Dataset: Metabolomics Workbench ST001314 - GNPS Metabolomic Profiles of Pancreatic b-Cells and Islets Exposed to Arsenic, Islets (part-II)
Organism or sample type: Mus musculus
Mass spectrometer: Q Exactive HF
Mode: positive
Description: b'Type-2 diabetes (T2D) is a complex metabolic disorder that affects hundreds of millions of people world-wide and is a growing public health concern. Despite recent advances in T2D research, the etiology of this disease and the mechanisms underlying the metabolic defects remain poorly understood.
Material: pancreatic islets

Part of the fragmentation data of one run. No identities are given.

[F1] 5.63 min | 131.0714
m/z, Intensity
104.9634, 100
90.9475, 66
56.9425, 59
119.0188, 43
74.9527, 42
72.9370, 41
118.9423, 34
86.9924, 32
68.9822, 27
122.9742, 26
88.9683, 23
105.0037, 22
86.9528, 20
102.9476, 17
88.0213, 15
88.0760, 10
88.9315, 9
101.0085, 9
100.9323, 7
108.9579, 7

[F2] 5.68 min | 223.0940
m/z, Intensity
223.0941, 100
84.9594, 21
177.9641, 12
162.9973, 9
163.9779, 9
149.9611, 7
145.9667, 7
149.0224, 7
192.9634, 6
163.0294, 6
208.9577, 6
90.9476, 5
177.9972, 5
102.9703, 5
105.9347, 4
190.9934, 4
209.0390, 4
195.9761, 3
144.9583, 3
167.9715, 3

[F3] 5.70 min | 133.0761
m/z, Intensity
133.0760, 100
104.9631, 51
56.9423, 35
90.9474, 35
72.9371, 23
118.9424, 21
74.9526, 20
119.0186, 19
86.9926, 17
68.9824, 15
88.9687, 12
105.0037, 12
102.9478, 12
122.9744, 12
86.9527, 11
88.0757, 8
88.0214, 5
88.9324, 4
101.0084, 4

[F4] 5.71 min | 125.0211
m/z, Intensity
111.0232, 100
97.0074, 18
93.0128, 12
88.9524, 8
97.0644, 6
78.9969, 5

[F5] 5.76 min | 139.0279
m/z, Intensity
74.0964, 100
84.9596, 82
88.9525, 56
114.0889, 20
102.9703, 18
111.0232, 15
106.9633, 14
125.0387, 10
120.9806, 7
112.9662, 5
90.9521, 5

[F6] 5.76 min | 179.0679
m/z, Intensity
179.0642, 100
84.9597, 30
104.9635, 26
132.9560, 25
150.9679, 22
90.9475, 21
119.0178, 20
118.9426, 14
159.0141, 14
136.9527, 13
72.9367, 11
122.9739, 9
146.9942, 9
86.9545, 9
147.0198, 9
147.9659, 8
132.9991, 7
74.9526, 7
103.9389, 7
88.9522, 6
164.9501, 6
146.9712, 6
121.9489, 5
164.0397, 5
116.9622, 5
164.9796, 5
56.9425, 5
102.9705, 5
124.9741, 5
86.9648, 5
119.0861, 5
165.0068, 5
151.0103, 5
68.9823, 4
108.9585, 4
165.9762, 4

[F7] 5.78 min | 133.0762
m/z, Intensity
133.0762, 100
104.9634, 49
56.9423, 38
90.9478, 35
119.0191, 29
74.9529, 28
72.9370, 23
68.9826, 21
118.9419, 19
86.9927, 18
88.9684, 13
105.0034, 11
102.9480, 11
86.9529, 11
122.9746, 10
88.0756, 10
88.0213, 7
120.0202, 5
88.9328, 4
68.9902, 4

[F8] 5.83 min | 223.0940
m/z, Intensity
223.0940, 100
84.9596, 24
177.9642, 13
162.9977, 12
163.9777, 8
149.0232, 8
208.9572, 8
145.9659, 7
149.9599, 6
192.9642, 6
190.9945, 5
163.0293, 5
191.9762, 5
90.9468, 4
195.9770, 4
105.9350, 4
102.9704, 4
181.0038, 4
177.9976, 3
191.0669, 3
209.0405, 3
205.0120, 3
144.9857, 2

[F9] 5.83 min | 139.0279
m/z, Intensity
74.0963, 100
84.9595, 88
88.9523, 56
114.0886, 24
102.9699, 16
111.0234, 15
125.0390, 11
106.9630, 9
94.0645, 8
120.9806, 7
96.0785, 6
90.9520, 5
121.0402, 5

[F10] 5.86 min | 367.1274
m/z, Intensity
321.1216, 100
277.0959, 19
233.0703, 19
207.0533, 10
189.0437, 8
251.0789, 7
322.1270, 5
163.0283, 5

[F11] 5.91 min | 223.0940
m/z, Intensity
223.0937, 100
84.9595, 32
177.9651, 15
145.9665, 9
192.9641, 9
162.9965, 8
149.9612, 8
163.9772, 7
208.9574, 7
163.0280, 6
149.0223, 5
177.9972, 5
191.0271, 4
102.9703, 4
144.9588, 4
191.0657, 3
90.9472, 3
105.9348, 3
83.9290, 3
167.9715, 3
144.9882, 3
195.9771, 3
205.0098, 3
72.0440, 3
191.9780, 3
142.1569, 3

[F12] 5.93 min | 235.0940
m/z, Intensity
235.0937, 100
207.0542, 45
220.9803, 20
163.0278, 19
189.0428, 18
190.9690, 13
221.9781, 10
84.9593, 9
191.9684, 9
217.0382, 7
179.1054, 7
203.0219, 6
145.0176, 6
119.0012, 5
100.9906, 5
220.9044, 5
202.9713, 5
204.9830, 5
189.0078, 4
172.9572, 4
221.0271, 4
86.0959, 4
193.0013, 3
56.9650, 3
217.0804, 3
181.0370, 3
205.9820, 3
203.9672, 3
102.9712, 3
206.9621, 2
74.0952, 2

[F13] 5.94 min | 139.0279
m/z, Intensity
74.0963, 100
84.9596, 76
88.9525, 51
114.0886, 19
111.0237, 15
102.9702, 13
106.9634, 10
125.0389, 9
96.0784, 6
120.9809, 5
121.0403, 4

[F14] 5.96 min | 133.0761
m/z, Intensity
133.0761, 100
104.9633, 55
56.9425, 38
90.9478, 37
119.0181, 27
72.9371, 26
86.9927, 20
118.9430, 19
74.9526, 18
68.9823, 17
105.0034, 15
88.9688, 12
122.9741, 12
86.9529, 11
88.0757, 11
101.0092, 10
102.9474, 9
88.0216, 8
88.9319, 6
74.9438, 5

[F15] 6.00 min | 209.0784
m/z, Intensity
84.9597, 100
209.0790, 49
163.0014, 36
102.9702, 15
144.9909, 14
98.9864, 7
177.0082, 6
181.0064, 5
149.0126, 5
163.9748, 5
116.9986, 4
145.9667, 4

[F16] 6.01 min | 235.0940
m/z, Intensity
235.0946, 100
207.0543, 61
217.0394, 32
220.9800, 32
163.0285, 25
189.0435, 22
199.0277, 15
190.9714, 14
221.9789, 14
84.9597, 13
202.9734, 10
191.9691, 9
204.9853, 8
100.9914, 8
203.0600, 8
221.0679, 8
203.0229, 7
220.9062, 7
179.1062, 7
217.0832, 7
145.0177, 6
221.0255, 6
119.0013, 5
193.0029, 5
220.0760, 4
172.9579, 4
56.9652, 4
173.9567, 4
220.1168, 4
187.9738, 3

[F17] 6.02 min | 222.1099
m/z, Intensity
222.1113, 100
84.9595, 34
162.9987, 14
149.0221, 10
192.9633, 10
208.9575, 9
205.0084, 6
190.9930, 6
163.0742, 5
163.0303, 5

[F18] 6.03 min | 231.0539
m/z, Intensity
217.0380, 100
199.0273, 46
198.9853, 16
181.0156, 10
84.9594, 8
203.0178, 7
183.9114, 7
184.9681, 6
187.0204, 4
217.9527, 4

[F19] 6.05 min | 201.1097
m/z, Intensity
201.1093, 100
159.0128, 23
187.0195, 17
154.9645, 12
108.9593, 9
144.9972, 7
184.1330, 6
106.9432, 6
144.0135, 5
145.0489, 3
186.9660, 3
136.9537, 2
124.9548, 2
130.9810, 2
160.0138, 2
132.9017, 2
93.9349, 2
172.9766, 1
116.9657, 1
114.0539, 1
84.9595, 1
140.9482, 1
80.9449, 1
172.9465, 1
102.0912, 1
156.9965, 1
182.9025, 1
159.0429, 1
188.0139, 1
154.9392, 1

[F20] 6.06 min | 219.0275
m/z, Intensity
205.0114, 100
190.9946, 18
175.0011, 16
187.0002, 15
84.9600, 5
191.0598, 4

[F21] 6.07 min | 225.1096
m/z, Intensity
225.1110, 100
210.9507, 13
84.9596, 10
193.0848, 9
178.9637, 6
218.9825, 5
102.9699, 4
86.0965, 4
207.1026, 4
150.9680, 3
107.1210, 3
164.9782, 3
132.9027, 2

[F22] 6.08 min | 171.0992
m/z, Intensity
157.0179, 100
158.0170, 60
88.9525, 29
171.0992, 27
112.9658, 10
128.9867, 10
89.0708, 9
129.9857, 7
143.0018, 7
114.9709, 7
155.0018, 6
78.9498, 6
72.0442, 5
115.9700, 4
144.0019, 4

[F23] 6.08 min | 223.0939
m/z, Intensity
223.0933, 100
84.9594, 40
177.9657, 23
145.9665, 14
163.9765, 13
208.9574, 12
192.9625, 12
149.0226, 11
162.9951, 10
149.9605, 9
195.9751, 8
191.0252, 7
105.9343, 6
144.9930, 5
191.0659, 5
167.9700, 5
163.0284, 4
104.9515, 4

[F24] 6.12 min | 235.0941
m/z, Intensity
235.0934, 100
207.0542, 78
220.9812, 38
163.0272, 28
189.0434, 26
190.9659, 21
221.9791, 20
202.9720, 13
119.0010, 13
84.9590, 12
179.1062, 12
100.9910, 11
191.9670, 11
145.0164, 9
189.0075, 9
217.0380, 8
221.0307, 8
203.0228, 8
203.9644, 8
204.9840, 7
220.9047, 6
181.0362, 6
173.9585, 6
205.9809, 6
56.9651, 6
172.9579, 5
102.9684, 5
95.8952, 4

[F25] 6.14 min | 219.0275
m/z, Intensity
205.0114, 100
190.9952, 16
175.0016, 16
186.9999, 15
191.0557, 6
84.9603, 5
203.1422, 4

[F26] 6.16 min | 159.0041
m/z, Intensity
115.0147, 100
129.0303, 82
146.9937, 77
132.9590, 49
96.9375, 43
127.0347, 41
146.9733, 34
114.9485, 32
116.9659, 25
133.0257, 18
130.9821, 17
113.0185, 15
147.0200, 14
119.0190, 13
80.9449, 13
88.0211, 12
132.9784, 11
144.9986, 11
133.0650, 11
103.9393, 11
131.9526, 10
84.9599, 9
121.9497, 8
92.9501, 8
98.9567, 8
119.9516, 8
137.0296, 7
116.0528, 7
128.9639, 6
156.9992, 6
129.0092, 6
147.0442, 5
144.9768, 5
105.0037, 5
118.9621, 5
97.0044, 5

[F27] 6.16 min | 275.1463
m/z, Intensity
275.1491, 100
242.9285, 41
84.9594, 11
260.9471, 10
224.9218, 5
216.9146, 4
149.0240, 4
200.9205, 4
261.0348, 3
228.9133, 3
214.9351, 3
182.9118, 3
234.9257, 3
232.9329, 3
198.9030, 2
204.9479, 2
76.9954, 2
201.0453, 2
168.9294, 2

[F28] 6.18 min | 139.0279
m/z, Intensity
74.0964, 100
84.9596, 68
88.9525, 51
114.0887, 20
111.0238, 14
102.9698, 14
125.0388, 10
106.9630, 9
120.9811, 6
96.0782, 6
90.9519, 5
97.0071, 4

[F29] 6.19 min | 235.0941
m/z, Intensity
235.0954, 100
207.0539, 86
220.9828, 40
163.0278, 35
189.0439, 32
221.9808, 22
190.9677, 22
191.9693, 18
84.9597, 14
100.9912, 13
202.9731, 13
179.1071, 13
119.0016, 13
203.0631, 11
203.0221, 10
145.0172, 9
207.0959, 8
220.9065, 8
189.0091, 8
221.0292, 8
181.0404, 7
206.9681, 6
222.7413, 6
56.9653, 6
172.9590, 6
216.9903, 6
203.9679, 5
204.9866, 5
174.8981, 5
57.0703, 5
225.0606, 5
188.9659, 5
90.9768, 5

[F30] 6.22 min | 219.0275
m/z, Intensity
205.0113, 100
190.9947, 18
186.9996, 17
175.0011, 16
84.9598, 6
191.0586, 5
172.9865, 4

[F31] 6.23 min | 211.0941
m/z, Intensity
123.0417, 100
211.0965, 83
150.9683, 12
84.9598, 7
179.0295, 6
70.0657, 5
116.0713, 5
132.9589, 5
104.9630, 5
167.0457, 5
193.0883, 5
132.9046, 5

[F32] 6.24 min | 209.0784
m/z, Intensity
209.0746, 100
84.9596, 62
165.0480, 40
162.9987, 24
102.9702, 10
144.9903, 8
163.0325, 6
98.9865, 5
177.0080, 4
149.0122, 3
191.0650, 3
163.9772, 3
116.9969, 3
181.0088, 3
145.9664, 3

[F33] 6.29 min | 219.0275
m/z, Intensity
205.0114, 100
190.9948, 19
175.0014, 17
186.9999, 13
191.0550, 6
84.9595, 5
156.9915, 5
203.1421, 4

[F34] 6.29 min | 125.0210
m/z, Intensity
111.0233, 100
97.0074, 19
93.0124, 13
88.9521, 7
97.0647, 6
78.9970, 5

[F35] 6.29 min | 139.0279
m/z, Intensity
74.0964, 100
84.9597, 75
88.9525, 59
114.0890, 17
111.0237, 15
102.9705, 14
125.0394, 12
106.9637, 8
96.0785, 5
90.9519, 4

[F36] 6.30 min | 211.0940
m/z, Intensity
211.0932, 100
123.0416, 58
150.9689, 20
84.9596, 14
132.9580, 14
179.0274, 13
104.9636, 9
164.9479, 9
80.9479, 9
132.9037, 8
196.9969, 7
154.0470, 7
179.0668, 7
118.9426, 6
179.9839, 5
96.0819, 4
90.9481, 4
74.9520, 4

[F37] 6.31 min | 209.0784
m/z, Intensity
84.9596, 100
209.0778, 66
163.0008, 35
102.9701, 16
144.9901, 13
177.0071, 7
149.0116, 6
98.9863, 5
181.0079, 5

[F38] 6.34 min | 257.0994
m/z, Intensity
257.0993, 100
242.9290, 91
243.0533, 39
84.9596, 26
216.9139, 16
199.0667, 15
200.9175, 15
214.9330, 12
210.9494, 11
234.9231, 10
204.9485, 10
224.9193, 10
217.0748, 8
225.0446, 8
159.0131, 8
182.9083, 7
243.9303, 6
232.9431, 6
218.9289, 6
186.9383, 6
196.9229, 4
185.0288, 4
181.0529, 4
228.9605, 4
102.9696, 4

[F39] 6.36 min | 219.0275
m/z, Intensity
205.0115, 100
190.9948, 17
175.0013, 16
186.9997, 15
84.9599, 6
172.9495, 5
203.1440, 4
156.9906, 4

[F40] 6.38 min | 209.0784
m/z, Intensity
84.9596, 100
163.0007, 38
209.0777, 27
102.9702, 18
144.9904, 12
98.9863, 7
149.0119, 6
177.0080, 6
181.0098, 5
116.9988, 5
120.9800, 4
